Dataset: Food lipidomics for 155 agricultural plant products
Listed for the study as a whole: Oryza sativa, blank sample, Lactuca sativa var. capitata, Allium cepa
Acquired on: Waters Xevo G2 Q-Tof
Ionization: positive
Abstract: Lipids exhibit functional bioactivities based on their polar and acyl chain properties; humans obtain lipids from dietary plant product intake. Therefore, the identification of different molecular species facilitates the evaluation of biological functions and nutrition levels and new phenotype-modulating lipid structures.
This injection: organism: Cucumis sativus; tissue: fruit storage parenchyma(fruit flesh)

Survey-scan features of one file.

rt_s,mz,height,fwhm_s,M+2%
756,712.491,8.1e2,8,-
756,714.504,6.5e2,4,-
756,427.380,4.3e2,3,-
756,114.092,5.4e2,5,-
756,688.478,5.0e2,2,-
756,158.157,3.5e2,2,-
757,170.128,1.2e3,4,-
757,199.172,5.2e2,2,-
757,142.123,4.9e2,7,-
757,450.349,3.7e2,4,-
757,147.933,1.3e3,18,-
757,691.498,4.6e2,2,-
758,146.114,4.9e2,1,-
758,149.023,6.8e2,4,-
758,156.140,4.4e2,6,-
758,219.178,3.8e2,3,-
759,450.358,3.9e2,2,-
759,188.956,1.1e3,3,-
759,114.095,5.3e2,2,-
759,165.138,3.5e2,2,-
759,190.959,9.1e2,12,-
759,155.118,7.8e2,1,-
759,712.473,4.9e2,2,-
760,693.444,6.6e2,3,-
760,118.087,4.9e2,1,-
760,142.125,3.6e2,3,-
760,170.125,8.6e2,3,-
760,695.458,5.1e2,3,-
760,691.512,3.3e2,3,-
760,688.494,8.5e2,5,-
760,714.508,6.9e2,2,-
760,129.105,6.6e2,3,-
760,716.521,3.2e2,3,-
761,712.490,8.3e2,2,-
761,217.104,4.1e2,1,-
761,183.149,5.8e2,6,-
761,142.119,3.4e2,3,-
762,719.448,6.4e2,2,-
762,715.424,3.6e2,2,-
762,137.107,4.3e2,2,-
762,710.480,4.1e2,3,-
762,717.449,3.2e2,2,-
763,695.466,4.6e2,2,-
763,190.957,1.3e3,5,-
763,710.460,6.4e2,3,-
763,171.151,5.6e2,4,-
763,207.159,3.7e2,2,-
764,688.485,1.0e3,4,-
764,111.092,5.0e2,4,-
764,391.286,8.8e2,4,-
764,139.123,4.8e2,3,-
764,710.473,3.7e2,2,-
764,125.108,5.0e2,10,-
764,151.119,6.2e2,2,-
764,673.472,3.5e2,2,-
765,714.481,7.9e2,4,-
765,691.505,4.2e2,5,-
765,129.100,3.9e2,4,-
765,715.500,3.5e2,2,-
765,170.131,1.2e3,4,-
765,207.161,6.7e2,4,-
765,716.521,5.4e2,3,-
765,151.125,4.5e2,4,-
765,156.139,4.0e2,3,-
765,137.110,4.0e2,2,-
766,690.501,1.2e3,3,-
766,695.462,7.5e2,2,-
766,129.107,3.5e2,4,-
766,146.121,4.2e2,1,-
766,301.217,3.3e2,4,-
766,688.493,1.1e3,3,-
767,690.515,9.4e2,3,-
767,155.121,4.5e2,3,-
767,156.142,3.3e2,4,-
768,711.495,4.2e2,3,-
768,128.103,5.2e2,3,-
768,714.507,7.8e2,4,-
768,149.022,3.5e2,2,-
769,234.056,9.8e2,3,-
769,155.117,4.3e2,3,-
769,111.092,3.2e2,3,-
769,688.484,1.2e3,4,-
770,715.502,3.5e2,3,-
770,171.147,6.7e2,7,-
770,183.149,5.9e2,5,-
770,142.125,4.3e2,3,-
770,467.794,3.5e2,2,-
771,170.133,5.2e2,2,-
771,555.877,5.7e2,2,-
771,714.497,1.1e3,3,-
772,695.468,4.5e2,2,-
772,692.519,3.3e2,2,-
772,688.495,1.1e3,4,-
772,188.959,1.1e3,17,-
773,758.575,4.3e2,1,-
773,714.502,5.5e2,4,-
773,391.288,4.1e2,2,-
773,190.957,8.9e2,5,-
774,183.146,4.1e2,4,-
774,129.104,6.6e2,1,-
774,715.510,4.4e2,2,-
774,170.130,1.0e3,7,-
774,688.486,9.9e2,7,-
775,171.151,9.9e2,3,-
775,713.498,6.4e2,2,-
775,691.511,4.6e2,6,-
776,111.089,4.1e2,2,-
776,183.149,5.5e2,1,-
776,200.064,5.2e2,2,-
776,712.488,7.5e2,4,-
778,207.157,6.8e2,1,-
778,710.486,4.8e2,1,-
778,128.105,3.9e2,3,-
779,696.462,3.3e2,3,-
779,114.091,3.8e2,2,-
779,207.159,5.2e2,2,-
780,712.489,5.1e2,6,-
780,714.503,5.6e2,2,-
781,186.046,4.5e2,6,-
781,171.150,8.4e2,2,-
781,151.125,4.5e2,2,-
782,190.958,8.7e2,8,-
782,690.507,5.3e2,5,-
782,147.933,1.3e3,6,-
783,688.512,8.3e2,3,-
783,129.102,6.4e2,1,-
783,128.104,4.2e2,4,-
783,200.053,3.7e2,2,-
783,129.107,3.4e2,3,-
784,186.044,5.0e2,4,-
784,714.491,4.3e2,2,-
784,114.090,3.3e2,2,-
784,200.059,3.5e2,2,-
784,171.150,6.8e2,2,-
785,146.979,7.0e2,1,-
785,200.063,4.4e2,3,-
785,197.002,5.0e2,1,-
785,712.500,6.1e2,1,-
786,188.953,4.7e2,2,-
786,712.456,1.1e3,2,-
786,169.133,5.6e2,9,-
787,142.124,3.3e2,2,-
787,169.136,5.3e2,3,-
787,197.000,3.7e2,4,-
787,111.091,3.2e2,1,-
787,190.955,8.6e2,5,-
787,690.521,4.4e2,3,-
787,170.130,8.9e2,7,-
788,712.488,3.2e2,3,-
789,188.958,8.8e2,2,-
789,149.926,5.7e2,3,-
790,169.135,4.2e2,3,-
790,207.162,3.3e2,2,-
790,688.491,6.4e2,2,-
790,188.954,6.2e2,3,-
791,129.098,3.8e2,2,-
791,714.506,3.2e2,2,-
792,190.958,7.8e2,10,-
792,690.507,3.7e2,3,-
793,128.107,4.4e2,6,-
793,196.996,5.4e2,1,-
794,170.129,6.9e2,6,-
795,217.101,4.0e2,1,-
797,103.960,4.7e2,2,-
798,103.956,3.6e2,4,-
798,129.103,3.3e2,4,-
798,170.129,8.6e2,14,-
801,207.164,4.7e2,1,-
801,169.122,4.6e2,1,-
801,103.954,4.6e2,2,-
801,128.106,4.9e2,2,-
801,187.135,4.9e2,2,-
802,169.133,3.6e2,3,-
803,196.995,3.4e2,3,-
804,171.150,8.9e2,5,-
804,128.108,3.7e2,3,-
805,197.005,4.8e2,2,-
805,190.954,5.8e2,3,-
807,155.118,3.5e2,4,-
808,188.958,1.1e3,13,-
809,141.091,3.2e2,2,-
810,149.076,3.4e2,2,-
811,169.133,4.7e2,2,-
812,197.005,4.6e2,5,-
812,149.931,9.5e2,17,-
812,171.146,8.8e2,2,-
815,129.098,3.7e2,3,-
816,190.958,9.9e2,25,-
820,169.132,3.8e2,7,-
820,170.135,4.1e2,2,-
821,169.136,4.3e2,2,-
821,182.989,3.6e2,2,-
821,149.935,7.5e2,3,-
822,138.075,4.6e2,2,-
822,103.957,3.4e2,3,-
822,171.149,8.4e2,8,-
822,147.932,1.1e3,29,-
823,181.125,4.9e2,2,-
823,146.983,6.5e2,4,-
824,129.102,3.2e2,2,-
826,170.128,5.6e2,3,-
826,197.006,3.9e2,3,-
826,188.959,1.0e3,4,-
827,171.152,7.8e2,6,-
827,194.119,4.1e2,2,-
827,258.119,3.2e2,2,-
827,170.130,9.5e2,9,-
827,146.984,6.0e2,5,-
828,129.105,3.2e2,1,-
829,188.961,6.5e2,4,-
830,155.976,3.7e2,2,-
831,182.989,4.3e2,3,-
832,171.151,6.8e2,4,-
832,169.134,3.9e2,4,-
833,128.106,3.4e2,4,-
834,188.960,1.2e3,5,-
834,171.146,7.1e2,3,-
834,170.132,6.0e2,2,-
836,129.104,3.4e2,3,-
836,146.982,7.2e2,12,-
836,167.109,4.5e2,1,-
837,170.131,6.5e2,2,-
838,146.977,6.8e2,2,-
838,197.001,5.2e2,7,-
839,147.933,1.3e3,5,-
839,149.932,1.0e3,4,-
840,197.005,3.5e2,5,-
841,207.162,3.5e2,2,-
842,146.981,6.9e2,3,-
844,128.109,4.3e2,2,-
844,190.960,1.0e3,5,-
844,170.128,8.3e2,4,-
845,258.116,5.9e2,2,-
845,111.093,4.3e2,2,-
845,114.087,3.5e2,1,-
846,169.128,4.0e2,5,-
847,279.090,3.4e2,2,-
849,183.143,3.4e2,2,-
849,217.105,5.5e2,2,-
850,146.982,4.7e2,8,-
850,251.184,3.2e2,3,-
851,170.128,6.7e2,9,-
851,169.133,4.6e2,6,-
852,188.950,3.6e2,1,-
852,196.999,3.7e2,2,-
853,149.935,5.1e2,2,-
853,182.987,4.5e2,3,-
854,190.957,8.4e2,5,-
855,147.935,7.8e2,3,-
855,146.987,4.4e2,1,-
856,146.982,5.5e2,1,-
857,129.104,3.8e2,2,-
858,197.003,4.9e2,5,-
860,188.959,1.0e3,22,-
860,182.983,4.7e2,2,-
860,129.104,3.4e2,4,-
860,258.114,4.9e2,3,-
861,170.127,4.8e2,2,-
862,197.000,5.0e2,3,-
862,128.110,3.9e2,2,-
863,169.137,4.0e2,3,-
863,207.160,3.5e2,3,-
863,137.110,4.6e2,2,-
863,183.138,4.4e2,3,-
864,155.982,3.7e2,1,-
865,199.174,3.2e2,2,-
866,197.004,3.7e2,3,-
866,128.108,4.1e2,2,-
868,170.134,4.4e2,2,-
868,215.023,3.5e2,1,-
